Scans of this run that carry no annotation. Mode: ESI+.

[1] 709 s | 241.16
Major, over 50% | 171.093 185.179 199.181 213.134
Moderate, 15 to 50% | 131.003 145.072 147.130 157.047 159.080 173.039

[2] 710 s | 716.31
Major, over 50% | 285.217 518.458 536.390
Moderate, 15 to 50% | 309.221 519.438 535.226 537.352
Minor, up to 15% | 283.154 310.202 517.411

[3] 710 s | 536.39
Major, over 50% | 518.446
Moderate, 15 to 50% | 444.434 462.434 517.726
Minor, up to 15% | 189.181 283.153 285.245 445.400 461.250 519.370

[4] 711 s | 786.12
Major, over 50% | 333.244 607.327
Moderate, 15 to 50% | 331.184 751.389
Minor, up to 15% | 241.140 305.270 335.208 515.505 589.427 605.485

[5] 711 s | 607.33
Major, over 50% | 515.326 589.364
Moderate, 15 to 50% | 213.223 257.152 321.025 333.290 335.248 401.221 497.502 533.337

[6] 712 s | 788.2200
Major, over 50% | 333.222 608.392
Moderate, 15 to 50% | 334.234 607.394 752.434
Minor, up to 15% | 331.206 332.190 516.483 590.430 751.320

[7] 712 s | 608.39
Major, over 50% | 516.413 590.347
Moderate, 15 to 50% | 332.287 333.278 334.236 335.166 336.263 515.228 589.380
Minor, up to 15% | 257.129

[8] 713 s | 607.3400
Major, over 50% | 589.329
Moderate, 15 to 50% | 333.246 515.361
Minor, up to 15% | 241.202 257.171 331.176 335.313 497.474 533.480 590.399

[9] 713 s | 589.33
Major, over 50% | 529.178
Moderate, 15 to 50% | 497.309 515.311 530.261 557.273 571.258
Minor, up to 15% | 479.279 513.237 533.415 558.357

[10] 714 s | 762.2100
Major, over 50% | 583.387
Moderate, 15 to 50% | 305.184 309.212 333.221 335.224 565.493 581.362 582.371
Minor, up to 15% | 491.446 727.439

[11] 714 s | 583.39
Major, over 50% | 491.481 565.499
Moderate, 15 to 50% | 309.222 335.313 473.389 509.355 564.311
Minor, up to 15% | 305.187 306.280 490.463

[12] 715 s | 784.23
Major, over 50% | 331.158 605.336
Moderate, 15 to 50% | 587.401 749.408
Minor, up to 15% | 239.225 257.139 333.220 495.372 513.374 767.436

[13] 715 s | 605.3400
Major, over 50% | 331.183 513.441 587.348
Moderate, 15 to 50% | 239.212 257.229 317.378 333.279 485.081 495.408 531.544

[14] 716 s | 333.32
Major, over 50% | 160.992 241.132
Moderate, 15 to 50% | 119.006 120.979 132.994 145.037 159.002 171.051 173.105 185.121

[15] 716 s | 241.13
Major, over 50% | 158.973 171.140 185.181 199.126
Moderate, 15 to 50% | 131.060 144.990 147.134 157.051 173.049 213.137

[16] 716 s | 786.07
Major, over 50% | 333.306 606.955 607.563
Moderate, 15 to 50% | 331.178 515.508 589.459 605.379 751.378
Minor, up to 15% | 241.246 335.312

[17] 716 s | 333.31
Major, over 50% | 161.068 241.192
Moderate, 15 to 50% | 119.026 133.084 145.060 159.075 171.128 173.068 185.152 259.147

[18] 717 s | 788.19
Major, over 50% | 333.217 607.403 608.410
Moderate, 15 to 50% | 334.236
Minor, up to 15% | 331.246 332.255 516.404 590.461 751.340 752.425

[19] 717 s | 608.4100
Major, over 50% | 333.207 516.436 589.393 590.447
Moderate, 15 to 50% | 331.161 334.280 335.327 497.410 498.393 515.352

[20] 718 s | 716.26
Major, over 50% | 285.213 309.205 518.481 536.438
Moderate, 15 to 50% | 310.297 517.596 519.404 535.578 537.304 698.504

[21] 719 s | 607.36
Major, over 50% | 589.307
Moderate, 15 to 50% | 333.296 515.373
Minor, up to 15% | 241.215 257.124 331.295 335.185 497.394 533.390 590.269

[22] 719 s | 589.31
Major, over 50% | 529.210
Moderate, 15 to 50% | 497.344 513.375 515.383 530.297 533.478 557.178
Minor, up to 15% | 512.538 558.285 571.412

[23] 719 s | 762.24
Major, over 50% | 581.368 582.411 583.482
Moderate, 15 to 50% | 305.199 309.205 333.321 334.283 335.225 565.406 727.368

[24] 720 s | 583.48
Major, over 50% | 490.571 491.460 565.473
Moderate, 15 to 50% | 257.205 473.243 509.403 564.392
Minor, up to 15% | 305.064 333.314 334.255

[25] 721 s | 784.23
Major, over 50% | 331.162 605.325
Moderate, 15 to 50% | 749.290
Minor, up to 15% | 239.245 257.230 333.223 495.387 513.380 587.381 767.013

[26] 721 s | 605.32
Major, over 50% | 531.457 587.438
Moderate, 15 to 50% | 225.115 239.228 255.115 329.167 331.148 495.426 513.381 577.445

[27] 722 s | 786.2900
Major, over 50% | 333.216 607.414
Moderate, 15 to 50% | 331.203 751.426
Minor, up to 15% | 241.186 257.135 335.311 515.394 589.487 606.572

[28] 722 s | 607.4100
Major, over 50% | 333.333 515.541 589.396
Moderate, 15 to 50% | 255.114 257.239 259.267 331.164 335.407 497.439 533.398

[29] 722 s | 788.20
Major, over 50% | 333.224 607.415 608.409
Moderate, 15 to 50% | 334.228 590.501 752.406
Minor, up to 15% | 331.209 332.300 589.400 751.442

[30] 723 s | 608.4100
Major, over 50% | 333.322 515.361 516.400 589.458 590.480
Moderate, 15 to 50% | 259.084 331.267 334.263 335.228 498.358

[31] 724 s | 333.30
Major, over 50% | 161.044 241.141
Moderate, 15 to 50% | 118.996 120.969 145.021 159.095 171.102 173.083 184.997 259.212

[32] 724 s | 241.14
Major, over 50% | 159.086 171.035 185.066 199.115 213.134
Moderate, 15 to 50% | 130.955 144.965 157.108 173.165 212.006

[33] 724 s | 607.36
Major, over 50% | 589.289
Moderate, 15 to 50% | 333.221 497.239 515.381 590.373
Minor, up to 15% | 241.135 257.146 331.285 335.308 533.410

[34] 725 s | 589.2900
Major, over 50% | 529.241
Moderate, 15 to 50% | 515.475 530.239 557.198
Minor, up to 15% | 497.414 513.196 514.258 533.445 558.207 571.376

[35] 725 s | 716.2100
Major, over 50% | 518.470 536.390
Moderate, 15 to 50% | 309.218 535.410
Minor, up to 15% | 283.262 285.309 310.275 517.367 537.479 697.238

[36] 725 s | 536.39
Major, over 50% | 518.368
Moderate, 15 to 50% | 444.398
Minor, up to 15% | 236.187 308.174 426.214 445.281 461.466 500.683 517.654 519.210

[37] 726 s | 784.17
Major, over 50% | 331.137 605.426
Moderate, 15 to 50% | 749.561
Minor, up to 15% | 239.155 257.139 333.256 513.343 587.497 748.888 767.197

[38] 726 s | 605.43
Major, over 50% | 331.203 513.339 587.460
Moderate, 15 to 50% | 239.220 241.153 257.260 359.158 373.311 495.450 531.336

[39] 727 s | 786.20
Major, over 50% | 333.306 607.411
Moderate, 15 to 50% | 331.205 606.553 751.363
Minor, up to 15% | 335.214 515.467 589.537 605.389 769.089

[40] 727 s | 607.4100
Major, over 50% | 515.519 589.504
Moderate, 15 to 50% | 241.160 257.070 258.877 331.159 333.342 335.247 497.391 588.545

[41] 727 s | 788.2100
Major, over 50% | 333.248 607.390 608.398
Moderate, 15 to 50% | 331.206 334.233 751.335 752.383
Minor, up to 15% | 516.496 589.371 590.448

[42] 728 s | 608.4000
Major, over 50% | 333.243 515.440 516.442 589.373 590.471
Moderate, 15 to 50% | 241.113 259.150 331.268 335.384 497.383

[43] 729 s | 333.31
Major, over 50% | 161.151 241.144
Moderate, 15 to 50% | 118.937 121.039 132.993 145.020 159.108 171.121 173.044 185.123

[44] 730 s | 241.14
Major, over 50% | 159.081 171.083 185.105 199.149
Moderate, 15 to 50% | 131.009 145.089 157.123 173.088 186.114 213.126

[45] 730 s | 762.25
Major, over 50% | 333.232 581.356 582.426 583.406
Moderate, 15 to 50% | 305.188 307.219 309.213 334.234 335.229 565.458

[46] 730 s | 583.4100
Major, over 50% | 491.429 565.469
Moderate, 15 to 50% | 215.211 309.166 459.283 472.429 473.326 490.478 509.353 564.436

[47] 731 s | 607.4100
Major, over 50% | 589.306
Moderate, 15 to 50% | 333.216 515.365 590.227
Minor, up to 15% | 241.241 257.134 331.188 335.350 497.465 588.606

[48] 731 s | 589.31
Major, over 50% | 529.223
Moderate, 15 to 50% | 530.355 557.192
Minor, up to 15% | 497.377 513.230 514.270 515.369 558.281

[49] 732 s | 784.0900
Major, over 50% | 331.150 605.404
Moderate, 15 to 50% | 587.341 749.346
Minor, up to 15% | 239.194 257.183 333.232 495.440 513.362 767.246

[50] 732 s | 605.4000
Major, over 50% | 331.268 513.427 587.472
Moderate, 15 to 50% | 237.179 239.191 257.180 333.156 397.254 495.292 531.316

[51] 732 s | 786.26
Major, over 50% | 333.209 607.443
Moderate, 15 to 50% | 331.168 589.518 606.631 751.309
Minor, up to 15% | 257.118 332.315 335.322 515.389

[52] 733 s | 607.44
Major, over 50% | 333.218 515.351 589.435
Moderate, 15 to 50% | 241.225 255.177 331.324 497.304 533.485 551.387 588.430

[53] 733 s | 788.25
Major, over 50% | 333.234 607.390 608.424
Moderate, 15 to 50% | 334.241 752.434
Minor, up to 15% | 331.180 332.229 589.504 590.541 769.147

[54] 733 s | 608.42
Major, over 50% | 333.294 516.451 589.479 590.483
Moderate, 15 to 50% | 241.155 257.265 331.177 334.319 335.228 515.387

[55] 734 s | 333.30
Major, over 50% | 241.130
Moderate, 15 to 50% | 119.039 120.979 133.049 145.059 159.033 161.102 171.059 173.045 259.226

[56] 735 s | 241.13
Major, over 50% | 159.058 171.149 173.086 185.076 199.170 213.182
Moderate, 15 to 50% | 131.022 145.076 147.159 157.060

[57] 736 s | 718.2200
Major, over 50% | 285.177 286.193 538.189
Moderate, 15 to 50% | 309.175 310.294 520.514 537.229 682.445 700.154
Minor, up to 15% | 311.316

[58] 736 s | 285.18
Major, over 50% | 94.995 229.269
Moderate, 15 to 50% | 81.107 97.102 123.012 137.160 211.105 212.257
Minor, up to 15% | 96.035 124.970

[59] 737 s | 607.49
Major, over 50% | 589.300
Moderate, 15 to 50% | 333.341 515.435 590.260
Minor, up to 15% | 257.138 331.216 335.303 497.382 529.261 588.592

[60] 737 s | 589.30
Major, over 50% | 529.212
Moderate, 15 to 50% | 530.289 557.229
Minor, up to 15% | 497.373 513.203 514.196 515.329 533.388 558.315 571.414

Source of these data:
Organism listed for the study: Uncultured marine microbial community
MS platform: LTQ
Run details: method: positive ionization, LTQ; extract: intact polar lipids; setting: water column depth 140 m; material: marine particulate organic matter
Dataset: Intact Polar Lipids from Marine Particulate Org Surface
